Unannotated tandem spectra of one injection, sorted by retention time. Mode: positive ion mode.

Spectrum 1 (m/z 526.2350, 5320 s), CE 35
198.0999 = 20
283.2029 = 36
332.1252 = 35
352.2258 = 32
368.4417 = 22
394.8477 = 25
434.1194 = 32
478.8939 = 22
480.2535 = 42
497.2717 = 35
498.0612 = 33
507.4014 = 75
508.4299 = 63
509.3546 = 100

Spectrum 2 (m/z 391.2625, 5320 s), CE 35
149.0155 = 100
167.0013 = 21
208.9371 = 10
235.2538 = 10
251.1628 = 9
257.1530 = 10
275.0365 = 13
279.2441 = 16
289.2154 = 10
291.3040 = 9
331.4027 = 13
335.2235 = 23
355.1641 = 12
373.3782 = 90

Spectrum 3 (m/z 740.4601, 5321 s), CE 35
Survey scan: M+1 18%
306.2775 = 59
574.6555 = 65
576.2177 = 41
584.8937 = 42
598.6182 = 44
611.8657 = 42
624.3907 = 44
640.2955 = 43
643.7061 = 47
648.5059 = 62
679.8840 = 55
705.2585 = 100
722.4221 = 87
723.4319 = 45

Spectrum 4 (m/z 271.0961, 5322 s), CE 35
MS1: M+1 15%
203.0182 = 100

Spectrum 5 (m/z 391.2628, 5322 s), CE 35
148.9407 = 100
159.1126 = 12
161.1118 = 11
167.0214 = 25
182.9915 = 13
223.2350 = 19
233.1513 = 12
263.1996 = 11
265.0885 = 12
279.1725 = 24
291.2271 = 13
317.1982 = 12
335.2332 = 25
373.2967 = 100

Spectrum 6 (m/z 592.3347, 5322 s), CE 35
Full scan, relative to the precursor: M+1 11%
190.8623 = 6
485.0986 = 100
574.4327 = 8

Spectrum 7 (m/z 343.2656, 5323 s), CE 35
247.1510 = 4
307.1352 = 6
325.2856 = 100

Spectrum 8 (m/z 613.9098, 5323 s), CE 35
351.2314 = 30
353.2007 = 16
365.2911 = 16
402.2704 = 14
410.6670 = 19
424.4617 = 15
453.2836 = 18
510.1663 = 19
525.2011 = 15
539.4532 = 25
553.3332 = 19
581.3884 = 23
595.2095 = 100
596.5143 = 18

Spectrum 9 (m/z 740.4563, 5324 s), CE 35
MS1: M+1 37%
361.1067 = 45
394.3760 = 60
433.7986 = 39
485.2935 = 60
565.2868 = 60
638.4029 = 74
647.5233 = 39
678.5526 = 55
680.3253 = 69
686.7368 = 39
694.0671 = 100
703.8410 = 48
704.9443 = 75
722.3872 = 93

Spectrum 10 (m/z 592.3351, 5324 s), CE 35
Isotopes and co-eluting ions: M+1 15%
278.9557 = 4
485.0691 = 100
574.1635 = 4
574.8869 = 6

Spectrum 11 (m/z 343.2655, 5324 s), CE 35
307.1960 = 5
325.2027 = 100

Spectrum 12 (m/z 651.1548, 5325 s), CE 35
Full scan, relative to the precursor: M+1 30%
271.0200 = 95
272.0695 = 100
433.9977 = 8
476.1174 = 5
519.5887 = 53
520.2489 = 61
565.0625 = 5
566.1818 = 8
591.4517 = 5

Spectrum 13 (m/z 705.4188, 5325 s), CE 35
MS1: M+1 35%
365.1531 = 19
367.0349 = 17
491.4424 = 100
529.8878 = 33
539.3076 = 18
543.1205 = 22
575.1290 = 23
621.0944 = 26
643.4625 = 19
645.5112 = 31
669.7964 = 20
673.5668 = 69
687.0936 = 96
687.7502 = 51

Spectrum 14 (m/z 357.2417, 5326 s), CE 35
149.0349 = 11
191.0888 = 42
203.0986 = 6
205.0274 = 11
207.1290 = 6
241.1951 = 9
257.2036 = 14
259.2021 = 46
269.1739 = 9
273.2331 = 10
275.2327 = 9
301.2153 = 9
325.3133 = 7
339.1651 = 100

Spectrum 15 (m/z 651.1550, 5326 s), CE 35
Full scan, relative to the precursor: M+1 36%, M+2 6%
271.0285 = 87
272.0828 = 100
432.8284 = 6
433.8737 = 13
519.2543 = 28
520.1834 = 90
566.0598 = 16
591.3629 = 8
633.5275 = 6

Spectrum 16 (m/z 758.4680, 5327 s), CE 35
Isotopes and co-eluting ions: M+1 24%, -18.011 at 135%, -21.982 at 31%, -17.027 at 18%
263.2496 = 9
280.9742 = 16
307.3086 = 7
440.2383 = 14
443.2424 = 17
461.4034 = 100
511.4855 = 11
529.2972 = 13
592.3858 = 11
605.3804 = 44
626.0823 = 8
698.9029 = 10
739.3445 = 10
740.2278 = 35

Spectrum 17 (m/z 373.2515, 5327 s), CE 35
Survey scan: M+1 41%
189.2085 = 15
209.0341 = 14
211.1047 = 18
261.2686 = 20
283.3398 = 16
289.1634 = 14
299.0362 = 28
313.1347 = 14
327.0757 = 15
343.3300 = 14
345.1465 = 25
354.3182 = 18
355.2256 = 100
357.0861 = 14

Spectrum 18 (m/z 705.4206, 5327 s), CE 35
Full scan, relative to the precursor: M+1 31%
318.3693 = 28
443.2055 = 29
455.3577 = 33
491.4042 = 100
513.2555 = 39
537.2459 = 30
543.3306 = 53
589.4131 = 34
640.7347 = 51
644.7401 = 29
645.5485 = 44
675.4249 = 33
686.5834 = 60
687.4157 = 65

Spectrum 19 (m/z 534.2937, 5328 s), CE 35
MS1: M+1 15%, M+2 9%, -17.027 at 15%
164.9960 = 30
207.0483 = 13
208.9453 = 35
220.9088 = 20
237.0055 = 59
264.9626 = 17
280.9846 = 27
309.0535 = 25
324.8625 = 11
424.9111 = 17
426.4457 = 25
427.1305 = 100
515.4759 = 11
516.6612 = 34

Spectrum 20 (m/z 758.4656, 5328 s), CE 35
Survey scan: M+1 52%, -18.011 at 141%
297.0921 = 16
307.3710 = 14
369.4200 = 18
443.2299 = 22
443.8440 = 17
461.5271 = 100
479.5284 = 13
511.1302 = 36
529.5828 = 15
547.1930 = 23
605.3378 = 54
625.3072 = 13
691.3472 = 17
695.9456 = 14

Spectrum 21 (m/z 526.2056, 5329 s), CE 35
197.8171 = 17
215.2724 = 18
350.2789 = 18
353.0968 = 21
392.0603 = 20
412.0535 = 30
424.3668 = 29
426.4337 = 16
452.3926 = 14
463.0280 = 46
467.4680 = 44
477.4717 = 26
507.4862 = 16
509.2078 = 100

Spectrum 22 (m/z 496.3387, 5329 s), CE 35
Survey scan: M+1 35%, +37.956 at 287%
184.0431 = 27
478.3688 = 100

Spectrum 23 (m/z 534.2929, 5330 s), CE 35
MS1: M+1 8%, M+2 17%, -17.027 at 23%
165.0736 = 24
209.0009 = 26
220.8717 = 15
237.1732 = 59
280.9780 = 31
296.8373 = 12
308.9875 = 17
324.7016 = 12
408.6845 = 12
424.8997 = 11
426.3582 = 18
427.0732 = 100
515.8907 = 12
516.6175 = 51

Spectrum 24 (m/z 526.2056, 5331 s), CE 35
339.3448 = 28
373.3282 = 26
385.2186 = 28
407.2235 = 39
418.2922 = 26
444.0800 = 26
465.4529 = 55
468.2788 = 35
477.1275 = 40
480.2476 = 34
482.3737 = 90
507.1878 = 100
508.2466 = 89
509.2615 = 62

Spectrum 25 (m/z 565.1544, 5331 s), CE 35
271.0417 = 100
433.0752 = 47
547.3319 = 6

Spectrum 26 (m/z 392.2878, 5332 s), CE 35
149.0790 = 76
150.0479 = 12
156.9304 = 13
168.9466 = 11
208.1187 = 12
210.1098 = 11
230.2401 = 14
262.1218 = 13
279.0453 = 22
280.2932 = 29
304.3210 = 12
346.3985 = 11
374.2953 = 100
375.1289 = 17

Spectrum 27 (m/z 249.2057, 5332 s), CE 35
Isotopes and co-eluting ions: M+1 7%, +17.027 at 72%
100.8580 = 9
114.8500 = 31
116.8729 = 14
122.0906 = 4
172.9297 = 100
174.9827 = 9
231.0250 = 15

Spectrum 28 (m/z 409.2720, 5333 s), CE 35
201.0604 = 9
237.0681 = 6
287.9768 = 8
300.2792 = 8
307.3142 = 13
309.3262 = 6
321.0576 = 6
335.1183 = 7
349.3213 = 22
351.2574 = 18
373.3865 = 12
390.2933 = 19
391.3622 = 100
392.3913 = 7

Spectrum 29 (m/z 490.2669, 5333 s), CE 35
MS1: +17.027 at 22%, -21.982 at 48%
237.1686 = 9
253.1767 = 7
265.9893 = 8
281.1693 = 8
346.4105 = 13
382.0940 = 18
383.0605 = 97
390.1733 = 12
429.1897 = 15
443.3702 = 8
447.3482 = 19
454.8940 = 18
472.4733 = 100
473.5182 = 23

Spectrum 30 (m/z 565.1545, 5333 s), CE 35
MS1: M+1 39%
271.0702 = 100
433.0533 = 53
505.1800 = 5
547.2485 = 7

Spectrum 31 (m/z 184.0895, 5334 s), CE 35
124.1055 = 4
129.9582 = 9
138.1636 = 6
148.0435 = 50
166.0102 = 100
169.1558 = 7

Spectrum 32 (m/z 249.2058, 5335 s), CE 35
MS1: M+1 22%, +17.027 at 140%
100.9886 = 4
114.8834 = 48
117.0030 = 17
122.0463 = 6
133.0138 = 5
173.1345 = 100
174.8902 = 11
189.1349 = 5
191.0807 = 5
221.1431 = 4
231.1345 = 26

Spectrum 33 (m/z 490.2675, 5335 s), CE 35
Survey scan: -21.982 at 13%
209.1963 = 6
237.0885 = 14
324.7129 = 8
369.0020 = 9
381.1755 = 7
382.3653 = 25
383.0766 = 100
390.4495 = 6
413.2212 = 5
429.4168 = 5
447.3065 = 18
454.6880 = 37
472.2050 = 44
473.1792 = 15

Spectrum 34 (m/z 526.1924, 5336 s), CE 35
177.1983 = 22
264.9722 = 26
285.1102 = 22
413.4935 = 42
459.2562 = 35
463.3080 = 23
466.5294 = 75
480.2873 = 30
482.3040 = 35
491.2953 = 24
495.3409 = 33
507.3250 = 37
508.1053 = 100
509.3336 = 49

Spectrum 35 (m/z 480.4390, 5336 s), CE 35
209.1813 = 13
226.9779 = 19
263.7975 = 10
270.9500 = 14
273.2771 = 18
308.1363 = 31
323.1667 = 13
420.2734 = 26
431.2144 = 26
433.9147 = 12
435.2552 = 14
444.4055 = 20
462.3186 = 100
463.2195 = 54

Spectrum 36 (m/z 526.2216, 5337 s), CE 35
221.2169 = 15
280.8447 = 17
295.2286 = 15
344.2336 = 14
393.1259 = 18
397.9098 = 16
434.9180 = 21
466.3696 = 17
480.3573 = 15
482.2028 = 14
497.6967 = 18
507.3281 = 20
508.3881 = 100
509.3462 = 39

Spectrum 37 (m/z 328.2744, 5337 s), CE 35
214.0304 = 4
215.0825 = 5
216.0635 = 10
228.0998 = 5
229.2111 = 4
234.1183 = 4
250.2780 = 10
292.2985 = 5
310.2092 = 100
311.1135 = 7

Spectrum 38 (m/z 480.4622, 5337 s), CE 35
175.0157 = 16
208.9656 = 20
228.1095 = 14
298.9872 = 18
309.0869 = 12
392.0163 = 13
407.2433 = 18
420.1809 = 30
421.1494 = 20
423.3452 = 12
439.2233 = 19
444.0207 = 20
462.2447 = 100
462.9621 = 45

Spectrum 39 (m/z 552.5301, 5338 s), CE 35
299.1898 = 18
308.3457 = 18
310.1632 = 28
381.1015 = 21
393.3469 = 19
405.0637 = 17
416.9647 = 23
452.1765 = 25
465.1402 = 34
470.3143 = 19
507.0196 = 16
516.3523 = 25
517.2109 = 18
534.6336 = 100

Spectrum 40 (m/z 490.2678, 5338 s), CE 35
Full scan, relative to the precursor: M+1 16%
225.0670 = 13
253.0845 = 15
297.3070 = 26
327.3277 = 13
347.2549 = 13
359.1635 = 18
381.8613 = 14
383.8555 = 66
387.3310 = 20
431.3773 = 13
433.3958 = 41
472.6888 = 24
473.3790 = 100
474.0658 = 19

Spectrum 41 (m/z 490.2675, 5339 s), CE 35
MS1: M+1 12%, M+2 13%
166.0717 = 10
254.0653 = 12
297.2759 = 37
353.3948 = 12
382.0715 = 13
382.9615 = 55
384.0338 = 71
391.2087 = 10
401.7702 = 11
403.3547 = 33
429.4011 = 14
433.4452 = 24
447.3588 = 13
473.4226 = 100

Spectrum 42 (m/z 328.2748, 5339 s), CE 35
214.2114 = 6
215.0411 = 5
216.1687 = 5
228.2474 = 5
230.1067 = 4
233.1949 = 6
234.0994 = 5
250.1712 = 5
268.9110 = 7
282.0858 = 4
292.2230 = 5
310.1455 = 100
311.1266 = 5

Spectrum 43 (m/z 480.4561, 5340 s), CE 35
227.2778 = 21
272.0897 = 21
339.2438 = 17
377.4615 = 36
408.2202 = 35
420.3333 = 100
421.4641 = 29
422.4055 = 30
434.6599 = 52
444.3411 = 42
445.1939 = 24
452.5209 = 17
462.3481 = 94
463.2361 = 32

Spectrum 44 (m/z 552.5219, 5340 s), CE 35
162.9477 = 11
167.0383 = 14
283.1880 = 10
318.9167 = 14
323.2787 = 12
367.4312 = 22
382.4534 = 12
458.0868 = 19
462.2552 = 17
490.2620 = 17
517.3712 = 25
534.3766 = 100
535.2576 = 86
535.8994 = 24

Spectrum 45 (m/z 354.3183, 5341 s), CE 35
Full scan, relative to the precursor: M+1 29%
295.1231 = 10
313.1868 = 100
331.1235 = 40
336.2782 = 70
337.3366 = 5

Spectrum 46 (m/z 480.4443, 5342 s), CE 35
212.0401 = 15
238.0910 = 13
325.2382 = 22
343.1526 = 19
388.4233 = 21
396.1138 = 25
406.3913 = 32
416.9449 = 17
420.1462 = 33
444.5049 = 26
449.3017 = 14
462.4346 = 100
463.3742 = 48
471.4915 = 37

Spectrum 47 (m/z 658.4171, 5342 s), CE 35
285.0773 = 6
307.2103 = 8
360.3640 = 5
369.2917 = 8
378.4227 = 4
461.3463 = 100
479.3477 = 4
517.5156 = 71
569.3425 = 4
587.5393 = 5
605.4499 = 37
623.0944 = 7
640.2684 = 48
641.1556 = 9

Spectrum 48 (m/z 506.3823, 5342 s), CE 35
299.2917 = 9
303.2178 = 8
314.0981 = 8
348.2181 = 7
365.3940 = 55
410.3073 = 8
418.3037 = 10
444.3435 = 11
446.5089 = 9
460.3470 = 18
463.4715 = 22
470.1640 = 11
488.1794 = 100
489.2451 = 40

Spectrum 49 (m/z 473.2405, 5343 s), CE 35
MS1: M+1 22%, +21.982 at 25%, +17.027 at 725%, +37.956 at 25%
269.1302 = 24
303.3333 = 24
339.3860 = 29
341.2836 = 30
343.2589 = 23
357.2889 = 32
363.3849 = 22
385.0137 = 34
427.2531 = 25
431.7002 = 38
437.4426 = 31
449.0297 = 22
455.2764 = 100
456.2718 = 20

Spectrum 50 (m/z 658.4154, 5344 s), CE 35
307.2599 = 9
369.1885 = 5
443.3710 = 10
461.3958 = 100
479.4912 = 14
517.4025 = 57
530.3790 = 4
570.5078 = 5
605.4606 = 30
612.2305 = 4
622.7887 = 9
639.8373 = 4
640.4706 = 42
641.2297 = 9

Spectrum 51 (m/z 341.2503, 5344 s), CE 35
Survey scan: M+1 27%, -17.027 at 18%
247.2233 = 4
305.3514 = 5
323.2242 = 100

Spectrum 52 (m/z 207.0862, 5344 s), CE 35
89.0460 = 16
110.9088 = 9
128.8695 = 33
132.9568 = 47
145.0947 = 25
146.9494 = 27
148.9559 = 9
151.1169 = 90
175.0835 = 6
176.0114 = 36
177.0058 = 11
179.0257 = 10
189.0045 = 100
191.9893 = 6

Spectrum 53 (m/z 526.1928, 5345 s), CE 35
213.1228 = 63
264.1525 = 29
296.2526 = 34
326.3889 = 26
353.3593 = 41
396.0923 = 30
438.4308 = 51
475.8032 = 27
479.6517 = 28
490.2379 = 35
506.3185 = 27
507.5351 = 55
508.4291 = 100
509.1653 = 44

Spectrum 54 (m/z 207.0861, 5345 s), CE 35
68.9701 = 6
89.0204 = 15
128.9230 = 29
133.0184 = 38
144.9089 = 24
146.9156 = 20
149.0993 = 7
150.9732 = 82
175.1426 = 9
176.1224 = 30
177.0429 = 13
179.0129 = 7
189.0437 = 100
192.0295 = 9

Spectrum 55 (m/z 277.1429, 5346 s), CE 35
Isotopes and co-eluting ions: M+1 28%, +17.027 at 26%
82.9136 = 33
108.0195 = 5
122.9502 = 5
181.1209 = 6
183.1417 = 5
219.0585 = 6
221.1545 = 7
231.2501 = 6
235.2191 = 100
241.0291 = 12
245.0968 = 9
249.1359 = 12
258.1706 = 6
259.2507 = 46

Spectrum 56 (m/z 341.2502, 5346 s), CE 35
247.2883 = 5
305.1743 = 5
323.2090 = 100

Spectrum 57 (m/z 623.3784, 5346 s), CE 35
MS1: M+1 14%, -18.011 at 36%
297.1262 = 11
371.3901 = 24
391.4753 = 13
459.4789 = 14
479.2919 = 12
493.3000 = 22
504.9803 = 16
535.2537 = 13
537.4935 = 28
545.1896 = 14
586.8405 = 15
587.5739 = 18
590.8100 = 17
605.4299 = 100

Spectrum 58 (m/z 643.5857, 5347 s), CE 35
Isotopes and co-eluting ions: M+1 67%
267.2130 = 19
281.2317 = 19
283.2115 = 15
339.0981 = 22
345.3398 = 12
347.1052 = 12
381.4326 = 14
439.1543 = 12
453.3854 = 15
471.3666 = 16
555.7982 = 18
569.4927 = 26
625.4210 = 100
626.5349 = 18

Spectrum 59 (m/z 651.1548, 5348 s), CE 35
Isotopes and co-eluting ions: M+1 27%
271.1298 = 100
433.1915 = 5
519.1517 = 67
565.1053 = 7

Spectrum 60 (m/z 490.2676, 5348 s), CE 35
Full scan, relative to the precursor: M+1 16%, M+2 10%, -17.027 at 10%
146.9208 = 9
167.0243 = 12
239.1260 = 25
254.9583 = 24
298.2047 = 12
341.8928 = 11
382.2319 = 9
383.0510 = 40
384.2683 = 36
385.0393 = 100
403.2213 = 12
456.0436 = 20
456.9397 = 26
473.2180 = 9

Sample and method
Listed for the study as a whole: Petroselinum crispum, blank sample
Instrument: LTQ-FT (Thermo Fisher Scientific)
Run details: organism: Petroselinum crispum; tissue: shoot; cultivar: Paramount
Project: LC-MS analysis of parsley
Repository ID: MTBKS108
